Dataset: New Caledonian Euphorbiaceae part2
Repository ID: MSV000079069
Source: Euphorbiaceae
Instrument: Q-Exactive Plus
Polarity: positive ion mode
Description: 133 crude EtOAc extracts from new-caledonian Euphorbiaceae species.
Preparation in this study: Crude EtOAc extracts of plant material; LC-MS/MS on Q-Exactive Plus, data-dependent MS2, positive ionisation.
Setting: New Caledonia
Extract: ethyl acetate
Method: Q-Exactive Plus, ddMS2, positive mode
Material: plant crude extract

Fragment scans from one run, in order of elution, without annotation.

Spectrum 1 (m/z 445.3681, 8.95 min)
* (55.0549 34)
* (57.0706 77)
* (69.0705 99)
* (71.0862 48)
* (81.0704 63)
* (83.0861 67)
* (93.0703 25)
* (95.0860 67)
* (97.1017 50)
* (107.0856 32)
* (109.1014 41)
* (111.1169 26)
* (135.1167 25)
* (137.0597 37)
* (139.0755 100)
* (151.0757 33)
* (165.0910 47)
* (177.0906 34)

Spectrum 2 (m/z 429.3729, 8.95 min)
* (57.0706 34)
* (69.0705 23)
* (71.0862 32)
* (81.0704 18)
* (83.0861 12)
* (85.1017 18)
* (95.0860 26)
* (97.1015 12)
* (107.0858 10)
* (109.1015 14)
* (149.0962 14)
* (159.1172 11)
* (163.1119 17)
* (165.0911 100)
* (175.1118 15)
* (177.0912 16)
* (191.1065 17)
* (205.1222 13)

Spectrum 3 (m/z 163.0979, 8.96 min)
* (54.0346 96)
* (64.0295 4)
* (80.0375 3)
* (81.0453 69)
* (82.0532 3)
* (95.0609 14)
* (97.0765 5)
* (107.0610 3)
* (113.9640 5)
* (120.0561 3)
* (121.0640 9)
* (121.0763 5)
* (122.0716 100)
* (123.0803 6)
* (136.0870 50)
* (140.0818 6)
* (146.0714 4)
* (163.0979 90)

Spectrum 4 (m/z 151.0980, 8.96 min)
* (67.0298 8)
* (68.0502 11)
* (69.0454 10)
* (82.0656 4)
* (83.0609 10)
* (84.0562 5)
* (93.0451 3)
* (95.0609 4)
* (97.0765 4)
* (107.0609 3)
* (109.0766 17)
* (110.0717 53)
* (111.0795 73)
* (122.0715 5)
* (123.0921 4)
* (124.0872 17)
* (134.0713 13)
* (151.0978 100)

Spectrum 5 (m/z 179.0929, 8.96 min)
* (56.0138 36)
* (68.0501 5)
* (95.0608 27)
* (96.0561 4)
* (97.0401 19)
* (97.0764 6)
* (109.0762 4)
* (110.0717 10)
* (111.0919 4)
* (112.0870 5)
* (120.0558 5)
* (136.0870 15)
* (137.0822 100)
* (137.1071 4)
* (138.1024 11)
* (161.0820 5)
* (162.1024 8)
* (179.0932 18)

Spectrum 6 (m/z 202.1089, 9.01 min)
* (68.0501 2)
* (79.0297 5)
* (93.0452 7)
* (95.0608 3)
* (119.0607 3)
* (120.0559 18)
* (121.0641 4)
* (134.0715 6)
* (161.0823 100)
* (162.0887 6)
* (175.0979 4)
* (179.0930 6)
* (202.1089 20)

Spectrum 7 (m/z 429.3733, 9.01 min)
* (57.0706 21)
* (64.0285 4)
* (64.0322 5)
* (69.0705 6)
* (71.0862 15)
* (81.0704 5)
* (83.0862 4)
* (85.1018 8)
* (95.0859 6)
* (149.0960 11)
* (163.1118 13)
* (165.0911 100)
* (166.0944 6)
* (175.1120 4)
* (177.0913 14)
* (191.1067 16)
* (205.1225 14)
* (219.1390 5)

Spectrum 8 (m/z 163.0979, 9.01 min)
* (54.0346 79)
* (64.0265 4)
* (68.0502 3)
* (80.0375 3)
* (81.0453 62)
* (82.0532 4)
* (95.0608 12)
* (97.0765 6)
* (113.9640 8)
* (120.0558 3)
* (121.0643 7)
* (121.0763 7)
* (122.0715 97)
* (123.0792 8)
* (136.0870 50)
* (140.0820 5)
* (146.0712 6)
* (163.0979 100)

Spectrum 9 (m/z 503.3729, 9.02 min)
* (57.0706 23)
* (69.0706 42)
* (81.0704 33)
* (83.0860 43)
* (95.0860 46)
* (97.1016 32)
* (109.1016 42)
* (111.1172 22)
* (123.1171 32)
* (151.0754 92)
* (177.0910 77)
* (179.0704 50)
* (201.0910 100)
* (202.0971 37)
* (203.1067 39)
* (215.1064 30)
* (220.1089 22)
* (229.1222 21)

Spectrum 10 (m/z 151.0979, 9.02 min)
* (67.0297 9)
* (68.0331 4)
* (68.0501 12)
* (69.0453 12)
* (82.0656 6)
* (83.0609 9)
* (84.0562 5)
* (95.0608 5)
* (97.0765 5)
* (107.0607 4)
* (109.0765 17)
* (110.0716 53)
* (111.0794 71)
* (122.0715 4)
* (123.0919 4)
* (124.0871 17)
* (134.0713 13)
* (151.0976 100)

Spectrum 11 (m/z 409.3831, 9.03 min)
* (69.0705 34)
* (81.0705 68)
* (83.0862 33)
* (93.0703 24)
* (95.0859 100)
* (107.0860 38)
* (109.1015 79)
* (121.1014 48)
* (123.1171 46)
* (135.1169 53)
* (137.1323 22)
* (147.1170 22)
* (149.1324 53)
* (161.1328 26)
* (163.1481 30)
* (189.1640 25)
* (191.1798 32)
* (203.1802 24)

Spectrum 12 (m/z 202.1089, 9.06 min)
* (68.0500 3)
* (79.0297 5)
* (93.0452 7)
* (95.0608 3)
* (119.0605 4)
* (120.0558 17)
* (121.0639 6)
* (134.0712 5)
* (161.0821 100)
* (162.0897 4)
* (175.0977 4)
* (179.0924 6)
* (202.1088 18)

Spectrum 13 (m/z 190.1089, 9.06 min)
* (66.0344 15)
* (67.0297 21)
* (80.0500 27)
* (81.0451 11)
* (95.0607 11)
* (107.0607 58)
* (108.0567 18)
* (109.0763 16)
* (110.0714 15)
* (111.0796 10)
* (122.0714 25)
* (147.0662 12)
* (148.0869 81)
* (149.0820 100)
* (150.0897 32)
* (163.0979 30)
* (173.0823 24)
* (190.1080 77)

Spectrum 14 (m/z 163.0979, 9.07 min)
* (54.0346 77)
* (64.0287 5)
* (68.0501 3)
* (80.0375 4)
* (81.0453 59)
* (82.0531 3)
* (95.0609 11)
* (97.0766 5)
* (113.9640 8)
* (120.0561 3)
* (121.0642 7)
* (121.0762 6)
* (122.0716 93)
* (123.0801 7)
* (136.0871 51)
* (140.0818 5)
* (146.0715 4)
* (163.0978 100)

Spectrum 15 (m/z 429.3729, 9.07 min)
* (57.0706 17)
* (69.0704 6)
* (71.0862 15)
* (81.0704 4)
* (83.0859 4)
* (85.1018 8)
* (95.0860 7)
* (109.1017 5)
* (149.0962 10)
* (163.1117 16)
* (164.0835 7)
* (165.0911 100)
* (166.0944 6)
* (175.1123 6)
* (177.0911 15)
* (191.1067 12)
* (205.1221 13)
* (219.1384 4)

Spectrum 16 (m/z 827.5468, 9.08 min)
* (58.0658 3)
* (69.0704 3)
* (83.0862 3)
* (447.2188 4)
* (461.1982 7)
* (462.1947 2)
* (475.2113 16)
* (476.2152 8)
* (493.2590 7)
* (503.2428 7)
* (504.2481 3)
* (521.2545 53)
* (522.2577 9)
* (547.2316 4)
* (548.2413 38)
* (549.2491 100)
* (550.2533 19)

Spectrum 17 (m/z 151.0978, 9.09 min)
* (67.0297 9)
* (68.0331 4)
* (68.0500 12)
* (69.0453 10)
* (82.0655 5)
* (83.0608 9)
* (84.0561 5)
* (95.0607 4)
* (97.0764 4)
* (109.0764 17)
* (110.0716 50)
* (110.0834 7)
* (111.0793 73)
* (122.0713 4)
* (123.0918 5)
* (124.0870 15)
* (134.0711 11)
* (151.0975 100)

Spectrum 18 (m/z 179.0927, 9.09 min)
* (56.0139 44)
* (68.0502 6)
* (95.0608 27)
* (96.0560 6)
* (97.0401 26)
* (97.0764 7)
* (110.0717 9)
* (111.0920 4)
* (112.0873 5)
* (120.0558 4)
* (122.0714 4)
* (136.0870 15)
* (137.0823 100)
* (137.1072 5)
* (138.1026 12)
* (161.0824 6)
* (162.1027 9)
* (179.0930 19)

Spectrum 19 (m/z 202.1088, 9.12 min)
* (64.0025 2)
* (64.0062 3)
* (68.0502 3)
* (79.0297 6)
* (93.0452 5)
* (95.0607 2)
* (119.0606 3)
* (120.0558 16)
* (121.0641 5)
* (134.0715 5)
* (161.0822 100)
* (162.0876 5)
* (175.0977 4)
* (179.0930 6)
* (202.1089 16)

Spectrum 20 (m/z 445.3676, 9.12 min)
* (55.0550 30)
* (57.0706 72)
* (64.0347 72)
* (69.0705 98)
* (71.0861 47)
* (81.0703 53)
* (83.0861 76)
* (85.1018 37)
* (95.0859 51)
* (97.1017 51)
* (107.0861 38)
* (109.1017 36)
* (111.1174 25)
* (121.1014 28)
* (139.0754 100)
* (151.0756 32)
* (165.0550 25)
* (165.0910 53)

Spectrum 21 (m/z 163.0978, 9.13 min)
* (54.0346 82)
* (64.0769 5)
* (68.0500 3)
* (72.9376 3)
* (80.0374 3)
* (81.0452 66)
* (82.0531 4)
* (95.0608 12)
* (97.0765 5)
* (113.9639 10)
* (121.0639 7)
* (121.0761 5)
* (122.0714 100)
* (123.0802 6)
* (136.0869 52)
* (140.0819 5)
* (146.0712 7)
* (163.0978 96)

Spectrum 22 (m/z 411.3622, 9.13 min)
* (57.0706 9)
* (67.0548 5)
* (69.0705 10)
* (71.0861 7)
* (81.0704 78)
* (85.1015 7)
* (93.0704 9)
* (95.0859 15)
* (97.1019 6)
* (107.0495 13)
* (107.0858 8)
* (109.1016 8)
* (121.1012 6)
* (135.1171 7)
* (145.1009 5)
* (157.1011 14)
* (163.1481 6)
* (411.3622 100)

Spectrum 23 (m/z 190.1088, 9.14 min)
* (66.0344 17)
* (67.0297 21)
* (80.0500 39)
* (81.0452 10)
* (107.0606 52)
* (108.0562 25)
* (109.0763 10)
* (110.0718 13)
* (122.0714 19)
* (123.0669 8)
* (124.0872 11)
* (136.0872 8)
* (148.0868 64)
* (149.0820 100)
* (150.0905 26)
* (163.0980 17)
* (173.0820 21)
* (190.1083 58)

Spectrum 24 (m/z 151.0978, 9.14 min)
* (67.0296 10)
* (68.0330 4)
* (68.0501 13)
* (69.0453 13)
* (82.0656 5)
* (83.0609 10)
* (84.0561 7)
* (95.0607 5)
* (97.0764 5)
* (109.0765 16)
* (110.0715 52)
* (110.0833 7)
* (111.0793 70)
* (122.0717 4)
* (123.0919 5)
* (124.0870 17)
* (134.0712 12)
* (151.0976 100)

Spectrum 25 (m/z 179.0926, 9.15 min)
* (56.0138 43)
* (68.0501 7)
* (95.0608 30)
* (96.0561 4)
* (97.0400 26)
* (97.0763 6)
* (110.0715 11)
* (111.0919 5)
* (112.0874 4)
* (120.0558 5)
* (122.0714 4)
* (136.0870 16)
* (137.0822 100)
* (137.1071 4)
* (138.1024 11)
* (161.0820 6)
* (162.1025 8)
* (179.0930 18)

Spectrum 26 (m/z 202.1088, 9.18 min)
* (63.9902 5)
* (68.0499 2)
* (79.0296 5)
* (93.0451 6)
* (95.0607 2)
* (107.0605 2)
* (119.0603 3)
* (120.0557 16)
* (121.0639 4)
* (134.0712 6)
* (161.0821 100)
* (162.0874 5)
* (175.0980 3)
* (179.0927 5)
* (202.1086 14)

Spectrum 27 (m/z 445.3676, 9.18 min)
* (55.0550 41)
* (57.0706 86)
* (69.0705 100)
* (71.0861 45)
* (81.0703 57)
* (83.0496 25)
* (83.0860 63)
* (85.1018 30)
* (95.0859 62)
* (97.1014 47)
* (107.0859 26)
* (111.1171 27)
* (137.0597 26)
* (139.0753 77)
* (151.0754 31)
* (165.0910 66)
* (202.0985 29)
* (203.1068 34)

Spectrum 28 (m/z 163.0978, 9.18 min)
* (54.0346 85)
* (64.0276 5)
* (72.9378 3)
* (80.0374 4)
* (81.0452 62)
* (82.0531 4)
* (95.0608 13)
* (97.0765 5)
* (113.9639 11)
* (120.0562 3)
* (121.0639 6)
* (121.0762 7)
* (122.0715 100)
* (123.0801 7)
* (136.0869 53)
* (140.0819 5)
* (146.0713 5)
* (163.0977 98)

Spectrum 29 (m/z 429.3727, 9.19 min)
* (57.0706 20)
* (69.0706 6)
* (71.0861 15)
* (81.0705 6)
* (83.0860 4)
* (85.1018 7)
* (95.0860 9)
* (109.1017 5)
* (149.0963 12)
* (163.1117 16)
* (164.0833 5)
* (165.0910 100)
* (166.0942 5)
* (175.1120 7)
* (177.0910 14)
* (191.1067 13)
* (205.1225 13)
* (219.1381 6)

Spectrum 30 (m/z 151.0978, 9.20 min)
* (67.0297 11)
* (68.0330 5)
* (68.0500 12)
* (69.0453 11)
* (82.0657 6)
* (83.0608 9)
* (84.0561 6)
* (97.0764 4)
* (109.0764 16)
* (110.0715 49)
* (110.0834 7)
* (111.0793 73)
* (122.0715 4)
* (123.0917 4)
* (124.0870 17)
* (134.0712 11)
* (135.0916 4)
* (151.0975 100)
